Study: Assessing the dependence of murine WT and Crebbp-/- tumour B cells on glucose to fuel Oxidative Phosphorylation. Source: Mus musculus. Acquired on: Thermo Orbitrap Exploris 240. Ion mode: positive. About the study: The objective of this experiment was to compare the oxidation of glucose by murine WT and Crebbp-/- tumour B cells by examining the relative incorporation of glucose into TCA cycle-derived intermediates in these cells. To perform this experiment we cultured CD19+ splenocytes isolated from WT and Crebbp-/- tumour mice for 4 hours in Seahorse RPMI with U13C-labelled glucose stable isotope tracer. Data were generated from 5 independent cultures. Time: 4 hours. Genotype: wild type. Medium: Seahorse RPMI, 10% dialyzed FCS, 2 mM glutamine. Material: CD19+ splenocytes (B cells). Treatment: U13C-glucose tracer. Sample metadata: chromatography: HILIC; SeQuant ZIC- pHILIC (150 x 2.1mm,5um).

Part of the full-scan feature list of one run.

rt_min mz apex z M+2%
16.75 92.071 5.2e4 - -
16.78 212.098 7.2e5 - -
16.78 118.086 6.0e5 - -
16.78 198.124 8.2e4 - -
16.80 212.088 3.8e5 - -
16.82 102.055 3.4e5 - -
16.82 256.166 6.5e4 - -
16.83 95.061 8.6e5 - -
16.83 212.052 7.9e4 - -
16.83 252.049 5.7e4 - -
16.83 219.983 5.6e4 - -
16.85 123.055 5.1e4 - -
16.88 502.728 1.6e5 - -
16.90 118.086 5.8e5 - -
16.90 354.036 7.0e4 - -
16.92 212.076 4.4e4 - -
16.93 226.993 1.3e5 - -
16.93 217.950 4.9e4 - -
16.93 658.248 4.8e4 - -
16.95 212.089 3.8e5 - -
16.95 511.733 2.3e5 - -
16.95 212.084 1.1e5 - -
16.97 406.189 1.0e6 1 -
16.97 102.055 3.2e5 - -
16.97 216.066 9.0e4 - -
16.97 601.287 6.6e4 - -
17.00 397.184 3.7e5 - -
17.00 186.124 2.8e5 - -
17.02 273.960 1.2e5 - -
17.03 118.086 5.9e5 - -
17.03 212.089 3.5e5 - -
17.05 656.253 3.3e5 - -
17.05 397.686 1.5e5 - -
17.05 114.055 4.9e4 - -
17.05 407.187 4.9e4 - -
17.06 197.017 1.1e5 - -
17.08 297.960 7.1e4 - -
17.10 162.929 1.5e5 - -
17.10 143.040 6.7e4 - -
17.10 427.154 5.2e4 - -
17.11 194.118 1.0e6 - -
17.11 212.089 3.4e5 - -
17.11 374.903 9.1e4 1 -
17.15 97.991 3.2e5 - -
17.16 218.984 4.6e4 - -
17.21 447.161 9.0e4 - -
17.21 428.276 4.6e4 - -
17.23 657.256 9.3e4 - -
17.25 315.159 2.0e5 - -
17.26 212.089 3.6e5 - -
17.26 188.092 4.4e4 - -
17.30 425.179 6.3e4 - -
17.30 252.049 5.0e4 - -
17.31 450.011 5.1e4 - -
17.33 100.039 5.0e4 - -
17.38 101.073 4.4e4 - -
17.41 95.061 7.5e5 - -
17.41 102.055 3.4e5 - -
17.43 212.137 7.4e4 - -
17.43 162.076 5.1e4 - -
17.45 710.222 5.0e4 - -
17.46 118.086 5.8e5 - -
17.46 252.049 5.1e4 - -
17.50 424.187 1.0e5 - -
17.55 122.006 8.8e4 - -
17.56 351.938 9.3e4 - -
17.56 256.984 5.4e4 - -
17.58 423.183 6.2e5 - -
17.58 323.175 6.8e4 - -
17.58 257.968 4.9e4 - -
17.61 186.124 2.9e5 - -
17.64 95.061 7.7e5 - -
17.64 195.088 1.2e5 - -
17.64 125.038 5.3e4 - -
17.66 215.103 5.9e4 - -
17.66 270.148 5.5e4 - -
17.66 100.073 5.1e4 - -
17.66 252.049 4.9e4 - -
17.68 190.107 1.7e5 - -
17.68 382.201 1.6e5 - -
17.69 343.165 5.8e4 - -
17.71 100.077 1.5e5 - -
17.74 301.147 1.3e5 - -
17.76 233.968 9.1e4 - -
17.78 137.984 6.8e4 - -
17.81 124.041 5.3e4 - -
17.84 95.061 7.2e5 - -
17.84 212.137 7.7e4 - -
17.84 120.066 5.1e4 - -
17.89 118.086 5.0e5 - -
17.89 212.080 6.7e4 - -
17.91 101.079 4.1e5 - -
17.91 212.052 8.1e4 - -
17.93 252.049 5.3e4 - -
17.94 98.071 7.9e4 - -
17.94 272.147 7.1e4 - -
17.94 482.231 4.7e4 - -
17.96 219.971 5.3e4 - -
17.98 196.080 7.4e4 - -
17.98 220.920 5.1e4 - -
17.98 136.950 4.6e4 - -
17.99 175.133 5.4e4 - -
18.01 271.144 6.6e5 - -
18.01 123.040 2.9e5 - -
18.01 257.153 5.9e4 - -
18.01 273.139 4.5e4 - -
18.03 212.138 8.3e4 - -
18.07 194.118 1.0e6 - -
18.07 112.087 9.3e5 - -
18.07 231.134 7.9e4 - -
18.11 124.041 4.7e4 - -
18.12 203.081 2.6e5 - -
18.12 139.018 1.9e5 - -
18.12 100.077 1.7e5 - -
18.12 212.107 1.0e5 - -
18.14 95.061 6.6e5 - -
18.14 118.086 5.5e5 - -
18.16 213.092 1.5e5 - -
18.16 212.053 7.6e4 - -
18.19 139.018 1.8e5 - -
18.19 203.007 4.6e4 - -
18.21 112.087 9.4e5 - -
18.21 274.994 6.9e4 - -
18.22 212.090 4.4e5 - -
18.22 155.982 4.5e4 - -
18.24 128.071 5.5e4 - -
18.26 118.086 5.2e5 - -
18.26 212.088 4.0e5 - -
18.27 213.095 4.4e5 - -
18.27 119.040 1.1e5 - -
18.27 175.133 5.9e4 - -
18.29 97.991 3.4e5 - -
18.29 125.071 5.1e4 - -
18.29 346.982 5.1e4 - -
18.29 212.079 4.5e4 - -
18.31 242.158 5.5e4 - -
18.34 250.994 7.4e4 - -
18.34 76.076 5.6e4 - -
18.34 254.064 4.6e4 - -
18.36 215.094 2.1e5 - -
18.37 95.061 6.3e5 - -
18.39 292.142 1.2e5 - -
18.41 190.107 1.6e5 - -
18.42 215.094 2.2e5 - -
18.46 194.118 9.2e5 - -
18.46 118.086 4.4e5 - -
18.46 462.147 1.0e5 - -
18.47 300.645 4.2e5 - -
18.47 101.079 3.9e5 - -
18.49 198.001 9.5e4 - -
18.49 212.138 7.4e4 - -
18.49 126.055 5.0e4 - -
18.51 212.088 3.5e5 - -
18.52 212.109 8.3e4 - -
18.54 139.018 1.9e5 - -
18.56 101.079 4.1e5 - -
18.56 124.041 4.4e4 - -
18.57 274.944 6.0e4 - -
18.57 175.133 6.0e4 - -
18.62 212.102 3.8e5 - -
18.62 212.089 3.4e5 - -
18.62 212.106 1.0e5 - -
18.62 174.001 7.2e4 - -
18.66 118.086 4.4e5 - -
18.70 123.040 2.9e5 - -
18.70 212.113 4.8e4 - -
18.70 141.051 4.4e4 - -
18.74 84.044 8.5e4 - -
18.75 212.099 7.5e5 - -
18.75 212.103 2.5e5 - -
18.75 229.155 4.7e4 - -
18.79 101.071 4.5e4 - -
18.82 463.147 4.5e4 - -
18.87 102.055 4.0e5 - -
18.87 123.040 3.0e5 - -
18.90 155.990 4.4e4 - -
18.99 280.121 1.2e5 - -
19.00 123.040 2.9e5 - -
19.02 275.091 1.1e5 - -
19.04 228.196 6.5e5 - -
19.04 291.069 1.5e5 - -
19.04 274.057 1.1e5 - -
19.05 290.035 1.7e5 - -
19.05 162.929 1.3e5 - -
19.07 198.120 5.5e4 - -
19.07 77.070 5.3e4 - -
19.08 118.086 3.9e5 - -
19.08 354.036 6.3e4 - -
19.08 225.221 4.8e4 - -
19.08 227.128 4.6e4 - -
19.10 252.049 4.8e4 - -
19.10 287.222 4.6e4 - -
19.12 461.139 8.5e4 - -
19.12 656.253 8.0e4 - -
19.12 235.077 4.4e4 - -
19.13 128.082 1.3e5 - -
19.13 163.133 7.9e4 - -
19.13 512.235 7.8e4 - -
19.13 311.258 7.1e4 - -
19.13 251.054 6.4e4 - -
